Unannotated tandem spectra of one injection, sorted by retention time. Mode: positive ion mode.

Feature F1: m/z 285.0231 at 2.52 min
92.0519:5%
93.0588:4%
108.0495:23%
146.0695:4%
155.9566:5%
156.0163:100%
156.9956:4%
157.0212:7%
195.1835:4%
198.0889:4%
252.9331:4%
262.9221:4%
267.0692:5%
276.7222:4%
285.0237:90%

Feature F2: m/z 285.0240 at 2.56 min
92.0580:13%
108.0511:17%
109.0610:4%
130.0230:11%
136.0174:5%
156.0168:100%
157.0162:5%
158.0119:8%
183.0106:5%
206.0849:4%
216.0424:5%
262.0438:5%
285.0224:49%

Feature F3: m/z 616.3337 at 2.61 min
116.0795:42%
147.0472:81%
182.9815:60%
204.9764:52%
205.1142:37%
206.9770:46%
210.9173:72%
227.9321:48%
243.9433:65%
245.9336:51%
247.9405:97%
248.9158:37%
248.9604:41%
248.9844:54%
265.9462:43%
268.9746:42%
285.9504:69%
289.9502:72%
291.9311:47%
307.2176:46%
329.9635:80%
331.9522:94%
340.1737:39%
352.0267:41%
359.1548:44%
373.9681:68%
432.5238:43%
445.9558:37%
452.0296:41%
455.9872:38%
476.0019:73%
499.7378:47%
508.8987:48%
540.0222:100%
558.0301:49%
562.2273:44%

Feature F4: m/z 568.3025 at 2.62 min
119.0529:6%
120.0880:5%
143.0024:5%
147.0513:28%
149.0642:6%
160.1182:15%
198.9440:7%
213.0912:7%
257.0889:7%
276.2074:42%
288.0560:6%
289.0624:6%
300.1948:6%
322.0111:7%
322.7873:7%
344.2274:5%
363.8158:8%
382.1559:6%
403.1155:6%
423.2501:7%
424.9545:5%
464.7388:6%
465.3514:6%
474.0411:6%
482.6918:8%
486.5339:6%
487.2794:6%
490.9165:6%
491.0145:6%
493.8351:5%
507.9864:7%
511.3336:6%
516.9191:6%
523.6389:6%
528.8717:7%
568.2972:100%

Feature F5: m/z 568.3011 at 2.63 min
119.0541:14%
136.0814:5%
146.9252:4%
147.0258:4%
147.0504:30%
149.0551:4%
160.1159:37%
161.0979:6%
161.1217:4%
163.0052:4%
173.0981:4%
175.1078:4%
186.9716:6%
188.1353:4%
201.0584:4%
276.2100:28%
277.2074:8%
283.0139:5%
361.3790:4%
375.1479:6%
377.0397:4%
396.9968:5%
400.8042:4%
422.2502:18%
423.2474:8%
426.9446:5%
431.0305:4%
449.1458:4%
460.8963:6%
485.6517:5%
487.3575:4%
496.5690:4%
498.0331:8%
521.6287:5%
556.2353:5%
568.3016:100%

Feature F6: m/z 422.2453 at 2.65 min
86.1047:5%
116.0758:6%
131.0552:5%
147.0490:35%
148.0569:11%
155.1235:8%
160.1154:22%
161.1243:5%
171.1508:7%
188.1086:8%
207.0178:6%
216.9492:8%
236.0927:7%
245.1522:5%
247.0949:6%
258.1880:5%
276.2135:25%
277.2059:7%
283.0284:6%
285.3536:6%
318.1891:6%
326.9669:6%
330.1541:6%
332.2421:5%
333.2112:5%
354.2292:7%
359.2197:5%
365.8446:7%
369.4382:8%
374.1184:5%
375.8952:6%
376.9985:5%
406.8688:6%
417.0848:6%
420.2281:6%
422.2436:100%

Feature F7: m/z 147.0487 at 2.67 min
79.0066:7%
91.0604:14%
111.0472:4%
114.9790:5%
119.0542:31%
119.9775:4%
124.0206:4%
130.0895:5%
147.0493:100%

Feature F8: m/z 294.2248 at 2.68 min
84.0514:6%
86.1043:12%
102.0581:4%
121.0731:9%
129.1444:4%
135.0329:5%
147.0488:4%
149.0600:4%
157.0084:6%
176.9396:6%
188.1136:4%
201.0162:4%
201.9369:4%
206.1202:77%
207.1245:13%
212.9129:4%
213.1228:6%
234.9402:5%
235.1061:8%
241.0505:5%
244.9635:7%
260.9669:7%
263.0892:4%
277.1923:37%
278.1994:4%
285.0891:4%
292.1956:6%
294.2205:100%

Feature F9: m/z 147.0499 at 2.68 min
106.0126:6%
112.9360:9%
117.0638:5%
119.0540:19%
119.0772:10%
120.0561:6%
133.0548:7%
135.0406:7%
142.0297:5%
147.0480:100%

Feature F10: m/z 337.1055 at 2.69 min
86.1031:4%
112.0824:3%
121.0688:4%
124.9987:5%
126.9768:3%
199.0606:3%
215.1006:3%
216.1490:5%
222.8944:4%
229.0124:6%
232.9315:11%
248.9101:6%
249.9568:3%
259.0697:4%
274.0213:6%
275.1441:5%
289.0013:3%
289.0379:8%
293.9323:5%
299.1861:3%
299.9843:4%
305.1123:7%
310.9035:5%
331.2155:4%
337.1070:100%

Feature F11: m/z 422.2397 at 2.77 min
96.1140:3%
145.0249:4%
147.0503:29%
148.0528:5%
149.0544:3%
160.0948:6%
160.1172:29%
161.1178:7%
171.1537:9%
175.0322:3%
187.1003:3%
188.1171:5%
190.0703:3%
201.0102:5%
202.0167:5%
209.0805:3%
231.0031:4%
237.0545:3%
257.1045:5%
258.1943:7%
259.1967:4%
263.0990:3%
267.0857:3%
276.2104:20%
277.2210:3%
278.0675:3%
281.0060:3%
309.0793:3%
318.0976:4%
318.1844:3%
345.0357:3%
376.0065:4%
383.0903:4%
402.4080:5%
403.0212:4%
422.2440:100%

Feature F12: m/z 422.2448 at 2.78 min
86.0952:2%
100.0800:6%
119.0562:5%
131.0530:3%
144.0720:2%
147.0482:29%
160.1197:16%
160.9188:3%
171.1582:3%
172.1509:6%
177.0242:3%
184.1044:2%
220.1069:2%
250.9320:2%
260.1673:3%
269.1483:2%
273.9492:3%
276.2078:13%
277.1233:3%
277.2145:7%
318.1818:4%
319.1874:4%
323.9749:2%
328.0226:3%
331.2215:3%
336.0625:3%
337.9061:2%
338.9097:3%
353.0778:2%
363.8905:2%
365.0513:3%
374.0896:3%
383.3760:3%
404.0812:2%
418.7080:3%
422.2443:100%

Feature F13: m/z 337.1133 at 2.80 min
104.0596:62%
143.1271:68%
151.0254:75%
164.0141:55%
171.1259:100%
191.0271:62%
207.9993:48%
208.9460:58%
210.0607:50%
229.0184:55%
251.0392:43%
251.1064:62%
252.0916:55%
287.0121:43%
288.9492:72%
289.1338:55%
293.8689:88%
308.9886:55%
312.1448:60%
314.9195:50%
314.9942:55%
315.0192:65%
319.2807:85%
324.9287:62%
330.9900:55%
331.2178:52%
335.1952:70%

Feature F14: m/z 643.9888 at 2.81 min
86.0919:51%
160.9259:61%
227.1111:66%
242.1484:54%
311.0978:63%
338.1135:54%
344.8669:61%
363.0324:54%
412.0898:80%
430.3464:76%
435.1776:51%
435.8833:73%
439.9823:59%
452.1465:54%
455.0421:54%
456.2863:51%
467.6826:100%
470.9640:56%
473.0166:49%
474.0686:63%
475.1124:56%
488.1682:63%
489.4911:68%
501.2416:71%
506.5479:66%
507.7933:68%
511.9411:51%
517.0908:46%
550.8359:61%
554.6277:49%
566.0198:49%
571.4712:54%
576.4473:54%
618.7612:54%
630.9720:59%
642.1911:51%

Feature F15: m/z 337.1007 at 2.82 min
105.0482:7%
111.0887:5%
123.1268:6%
136.9262:5%
140.9927:9%
152.9786:6%
175.1271:6%
187.1145:6%
192.0724:7%
199.0815:5%
206.8724:6%
207.0942:7%
214.1079:7%
218.9333:4%
233.0725:6%
261.9079:8%
274.9350:6%
275.0614:6%
279.9477:4%
282.0091:5%
286.0304:7%
293.1366:6%
293.9489:7%
299.9265:6%
305.8868:7%
306.0517:5%
308.9183:9%
309.1056:6%
309.2676:8%
311.0316:5%
312.9061:13%
317.1748:6%
318.9692:8%
324.0092:6%
331.2202:10%
337.1046:100%

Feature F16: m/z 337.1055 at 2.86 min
120.0873:14%
162.0616:6%
164.0775:11%
165.0781:7%
166.0517:6%
176.9053:9%
179.0059:7%
182.9092:10%
183.0904:5%
213.0881:5%
238.1003:6%
240.9974:6%
249.0114:10%
250.9403:7%
250.9995:8%
251.1290:7%
256.8658:6%
258.9215:8%
263.1559:6%
268.9106:9%
270.9788:6%
274.8953:6%
276.0007:7%
281.1183:7%
283.1337:6%
289.1390:5%
290.9148:7%
291.0172:5%
291.8820:7%
295.9433:8%
301.1843:9%
314.1908:8%
318.6808:5%
331.1136:5%
337.1061:100%

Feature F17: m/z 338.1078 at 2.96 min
80.9568:33%
119.0995:38%
146.0658:24%
148.0717:23%
166.0868:23%
177.1223:23%
187.0508:30%
192.0679:22%
236.0798:27%
238.0684:28%
256.8841:26%
264.9727:29%
267.0586:32%
268.9764:22%
278.9286:28%
279.1229:20%
294.0024:41%
294.8969:29%
298.9050:22%
304.0504:34%
313.2099:21%
318.9916:27%
335.8622:27%
338.1115:100%

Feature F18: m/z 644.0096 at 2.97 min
102.0645:6%
213.1133:7%
274.2622:6%
303.1397:6%
339.0912:9%
354.3635:8%
371.9081:6%
392.3828:9%
410.1876:6%
437.0063:10%
440.4439:6%
443.1813:7%
458.1264:6%
480.2310:6%
480.4781:7%
519.2703:7%
522.5870:6%
533.7153:9%
537.2540:6%
540.9205:7%
541.0397:6%
554.8796:6%
563.0298:6%
579.2263:6%
585.0640:6%
588.4544:7%
592.9396:6%
594.9873:7%
595.2539:6%
608.4294:8%
608.8976:6%
613.0611:7%
617.8467:9%
622.0254:9%
640.9918:15%
644.0116:100%

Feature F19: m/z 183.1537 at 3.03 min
83.9561:5%
85.0691:5%
86.0766:7%
97.9735:6%
101.9569:7%
113.9687:7%
121.9857:5%
131.9765:5%
141.9617:4%
144.0697:6%
151.0576:6%
156.0114:6%
156.1437:100%
157.1459:15%
159.9771:10%
160.9933:6%
162.0113:5%
164.1092:7%
176.9903:7%
183.1543:71%

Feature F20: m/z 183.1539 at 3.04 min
84.9669:8%
85.0737:13%
102.0990:7%
113.9688:17%
115.9761:5%
125.1062:5%
131.9785:11%
134.0256:9%
136.0805:7%
137.9684:8%
141.9647:5%
151.0746:8%
152.0464:11%
155.9270:7%
156.1426:100%
158.9782:6%
159.9725:24%
160.0399:6%
176.9866:9%
179.0044:7%
183.1520:76%

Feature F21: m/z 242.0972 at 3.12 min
122.0422:5%
137.0584:5%
150.0722:6%
160.9972:18%
179.0066:10%
179.0780:5%
180.0076:8%
190.0399:5%
191.0290:8%
192.0827:9%
197.0061:6%
197.0349:7%
203.0112:5%
217.0296:7%
222.0855:6%
223.1317:5%
223.1764:8%
229.0056:9%
229.0690:8%
237.0645:7%
240.0057:6%
242.0974:100%

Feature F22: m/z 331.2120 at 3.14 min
109.0619:5%
120.9913:5%
149.0643:10%
166.0014:5%
179.0257:6%
200.0112:5%
200.8965:8%
204.9479:6%
209.1363:6%
229.1627:5%
235.1021:5%
239.0705:7%
243.1036:7%
243.9620:6%
247.0868:8%
254.1174:5%
258.0712:8%
265.1092:7%
269.0457:4%
276.9646:5%
283.1133:6%
284.9868:7%
287.0050:6%
287.1473:6%
288.0327:4%
289.9367:6%
298.0807:4%
301.0289:4%
307.0284:7%
309.9543:4%
318.0237:5%
318.1335:7%
319.8307:5%
329.1507:5%
329.1896:10%
331.2098:100%

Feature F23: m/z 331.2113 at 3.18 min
97.0728:6%
130.9330:9%
147.0906:11%
149.0681:14%
156.0842:9%
156.9635:8%
187.0231:10%
202.2507:9%
202.9993:6%
217.0046:10%
230.0375:8%
255.0943:9%
257.1092:6%
267.0998:5%
274.9805:14%
281.1071:8%
285.9141:8%
288.9330:8%
289.9642:11%
308.9286:7%
309.1440:8%
311.9606:7%
315.9171:9%
321.9249:11%
329.1951:13%
329.2461:10%
331.2122:100%

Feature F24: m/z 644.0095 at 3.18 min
120.0884:9%
125.0415:8%
148.1199:8%
203.9428:7%
206.1173:8%
238.0918:7%
315.1122:8%
334.9893:9%
351.1723:7%
366.8882:8%
395.3117:13%
400.1472:9%
400.4250:8%
402.3919:14%
408.1415:9%
426.1848:7%
450.2703:10%
452.6545:7%
468.8516:8%
481.5692:10%
496.8780:8%
507.2885:12%
513.7844:9%
525.8557:10%
530.9251:11%
531.7458:11%
539.4376:13%
551.5849:10%
568.8898:9%
579.0230:8%
599.0362:8%
601.7635:11%
615.9017:8%
625.0082:7%
641.3373:11%
644.0117:100%

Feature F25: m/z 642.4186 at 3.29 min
86.1043:9%
173.0185:9%
213.1656:11%
229.9875:9%
235.0017:9%
243.1488:11%
255.1031:11%
262.9076:11%
284.2043:15%
312.2328:10%
320.1253:10%
338.1084:8%
353.2462:8%
355.2777:9%
359.9486:8%
379.1086:8%
389.0557:8%
392.1132:10%
416.1091:11%
416.9755:10%
418.1772:8%
432.3368:10%
448.9624:11%
455.6892:15%
540.8971:9%
554.6569:11%
555.1703:11%
577.5797:10%
581.1147:10%
584.0533:10%
587.7849:10%
596.3134:9%
597.3147:10%
630.0120:10%
639.3545:10%
642.4234:100%

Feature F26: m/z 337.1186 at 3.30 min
120.0181:37%
121.0488:37%
134.0520:41%
146.8586:41%
149.0922:51%
197.0807:49%
215.0092:41%
215.0611:37%
218.1287:45%
230.1425:35%
232.9948:63%
241.0147:37%
242.9483:41%
249.1085:61%
252.0467:51%
257.1332:65%
261.1102:35%
270.9105:80%
273.0368:49%
273.1108:35%
282.0469:100%
285.8752:45%
286.9155:63%
302.9844:80%
305.9040:49%
312.9079:41%
317.0578:43%
324.9526:45%
325.9599:51%
331.2229:73%
334.9193:61%

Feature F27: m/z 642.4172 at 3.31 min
167.9456:9%
171.1195:21%
174.0936:8%
192.9528:8%
197.1327:8%
211.1884:7%
270.1822:15%
284.2028:18%
319.0992:8%
319.9620:8%
325.2093:10%
331.1997:7%
332.0533:10%
338.2424:9%
341.2142:14%
357.8347:9%
393.9262:9%
414.0935:9%
415.0770:8%
441.9789:8%
454.3100:11%
486.9677:9%
487.7453:7%
530.1360:11%
557.5020:7%
580.0213:7%
582.3010:7%
583.0062:9%
601.4979:7%
607.3031:7%
608.0173:9%
612.7819:10%
626.4132:7%
639.2863:8%
639.6793:8%
642.4150:100%

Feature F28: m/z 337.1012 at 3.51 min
112.1182:58%
116.0793:75%
154.0762:64%
183.9881:44%
196.0836:86%
198.9333:56%
199.0088:94%
211.2110:47%
212.9551:67%
217.9972:67%
237.0111:47%
239.0780:64%
247.9749:94%
258.9503:100%
274.8952:83%
276.9659:56%
292.8577:44%
292.9099:53%
293.1596:44%
301.9981:61%
310.9128:58%
312.9096:47%
317.8986:72%
318.9044:53%
319.1954:44%
322.9028:89%
324.1229:78%
330.9266:44%

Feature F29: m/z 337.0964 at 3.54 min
89.0704:72%
139.0071:53%
144.9862:34%
151.0495:43%
171.1703:40%
172.0933:42%
177.0536:36%
192.0710:49%
195.8946:38%
214.1686:40%
225.9953:42%
257.2746:34%
258.9602:32%
265.0204:34%
268.8700:72%
277.0927:30%
283.1635:40%
287.1195:34%
293.0330:51%
295.1581:36%
300.9115:42%
302.1655:49%
303.0959:40%
311.9339:87%
314.9307:53%
322.9235:34%
327.1151:42%
331.2173:100%
333.3850:30%
335.2437:77%

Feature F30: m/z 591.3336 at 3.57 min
140.9936:6%
151.0536:8%
156.9902:7%
158.9200:6%
160.0154:7%
164.0703:10%
168.0580:7%
211.1242:9%
234.1262:8%
278.8788:9%
299.9715:7%
331.0099:8%
340.9127:7%
343.1680:100%
344.1712:26%
353.9929:7%
356.9725:6%
366.1190:7%
390.8616:8%
404.9288:9%
422.3732:10%
423.2235:7%
423.3779:10%
424.7535:6%
442.8885:9%
467.2698:8%
467.3430:6%
475.8347:8%
489.8306:8%
534.5847:6%
536.6213:7%
550.5369:8%
564.1602:6%
588.2878:10%
589.2761:13%
589.3052:9%

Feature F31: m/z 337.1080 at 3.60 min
91.0602:4%
114.9230:6%
119.0526:5%
124.0893:5%
125.0868:5%
145.0061:5%
154.1248:5%
168.9227:8%
173.1183:7%
175.0464:5%
198.8295:6%
207.0666:10%
217.0163:6%
224.0591:5%
226.9059:5%
227.9418:4%
232.9454:6%
249.0898:8%
251.9359:7%
253.1175:8%
254.0421:5%
257.1332:8%
267.0138:6%
269.1018:8%
280.9374:7%
285.0340:5%
304.9866:6%
309.0895:6%
313.9120:5%
314.1037:5%
318.9721:9%
319.0111:6%
324.0820:6%
331.2197:10%
335.3041:5%
337.1079:100%

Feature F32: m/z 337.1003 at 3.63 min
90.0587:65%
155.0015:55%
157.0778:45%
163.0082:65%
164.0202:60%
181.1080:42%
197.0394:48%
208.9813:50%
209.0749:50%
223.9580:75%
224.0530:50%
224.9301:52%
227.0482:60%
237.1461:42%
252.9482:55%
253.1463:63%
265.0871:42%
272.8632:50%
275.1541:80%
292.1496:50%
292.9613:50%
293.1219:45%
301.1054:67%
322.1749:45%
323.1087:67%
324.1479:100%
324.8681:48%
324.9892:75%
333.9088:52%

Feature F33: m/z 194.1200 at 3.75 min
88.9587:7%
107.0537:5%
135.0499:40%
159.0822:7%
170.9478:12%
176.0252:7%
178.0064:7%
178.1039:12%
178.8897:8%
186.9055:6%
194.1221:100%

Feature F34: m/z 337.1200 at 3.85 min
98.9832:46%
124.0720:46%
140.0047:49%
177.9645:42%
182.9913:35%
183.0123:60%
194.9112:30%
228.0690:30%
237.9225:37%
241.1868:40%
243.0558:44%
245.1333:28%
271.1667:32%
272.9225:28%
272.9699:46%
282.9494:46%
309.0880:44%
312.1351:70%
315.0922:33%
316.2191:46%
320.0801:58%
321.1289:42%
324.7337:42%
331.2166:100%
335.1740:33%

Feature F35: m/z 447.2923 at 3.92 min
106.9748:3%
114.9232:3%
128.1146:4%
129.1025:4%
203.0663:3%
224.9375:4%
229.1639:6%
240.0900:3%
246.8870:4%
255.0348:4%
258.1713:5%
263.1790:5%
287.1421:4%
291.1998:8%
294.9609:3%
299.0520:4%
315.2690:5%
317.0533:4%
330.0880:4%
349.7767:3%
349.8885:4%
355.2694:6%
364.1346:3%
371.1155:4%
381.3860:5%
382.0857:5%
382.2706:4%
397.3206:3%
401.3557:3%
403.2014:5%
411.3305:4%
415.1575:3%
420.2268:4%
428.1317:10%
445.2603:4%
447.2925:100%

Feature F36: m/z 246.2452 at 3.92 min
81.0802:7%
88.0806:5%
89.0867:5%
109.1057:5%
171.1175:5%
192.9751:4%
206.1275:12%
206.8864:5%
223.0396:3%
228.2386:4%
229.2407:4%
235.0176:7%
238.0350:5%
246.2459:100%

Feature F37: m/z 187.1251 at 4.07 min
82.0663:4%
118.9460:6%
119.0070:5%
126.0640:6%
126.9715:5%
131.0347:7%
135.0029:5%
136.9352:7%
142.0910:5%
147.0598:8%
163.0112:10%
163.1168:7%
164.0313:4%
181.0097:7%
181.9562:25%
187.1238:100%

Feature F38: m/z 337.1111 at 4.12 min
144.9993:5%
170.0588:6%
176.9436:5%
181.0467:8%
189.0211:5%
211.1165:9%
212.1127:4%
224.9406:4%
231.0807:5%
240.9999:4%
247.1520:8%
271.9283:4%
274.9104:4%
277.1465:5%
292.9409:5%
301.0406:7%
305.0052:4%
315.0386:4%
316.0372:7%
319.1423:4%
321.9293:11%
322.2440:4%
329.1998:4%
330.2581:6%
331.2181:4%
335.0525:5%
335.0829:6%
335.2166:8%
337.1071:100%

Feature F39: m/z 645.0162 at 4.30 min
115.9633:55%
133.9680:47%
149.1002:45%
173.1174:49%
205.0516:45%
207.0749:100%
225.1185:49%
227.9786:57%
267.9627:66%
276.8975:49%
331.3435:62%
350.9369:47%
355.0127:57%
378.0206:72%
404.9981:47%
410.3452:49%
412.2018:49%
435.8603:49%
443.2556:87%
448.9391:45%
457.9238:47%
482.1202:62%
506.5480:74%
520.1432:45%
555.2114:49%
565.5125:47%
573.5369:62%
573.9691:49%
577.5952:62%
583.3868:49%
598.0904:66%
615.1880:62%
632.8801:62%
636.6716:47%
641.3983:47%
645.0079:51%

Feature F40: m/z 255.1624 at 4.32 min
85.9216:7%
95.0959:6%
99.9907:4%
109.1067:11%
116.0089:5%
125.0996:7%
133.1078:5%
136.1325:7%
137.1073:5%
151.1161:5%
152.1567:4%
163.1513:4%
167.1501:10%
169.0303:5%
175.1558:8%
191.0677:7%
194.1545:5%
195.1414:100%
196.1463:15%
199.1751:6%
214.9710:5%
232.9364:4%
236.2195:4%
237.1491:8%
245.0600:4%
249.0515:7%
251.1314:8%
255.1616:36%

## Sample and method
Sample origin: Homo sapiens
Instrument: impact
Study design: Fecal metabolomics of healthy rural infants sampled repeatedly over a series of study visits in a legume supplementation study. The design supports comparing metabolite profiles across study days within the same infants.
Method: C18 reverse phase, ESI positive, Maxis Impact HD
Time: day 0
Clinical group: healthy
Extract: ethanol-water (9:1)
Material: feces
Project: Malawi Legume Study
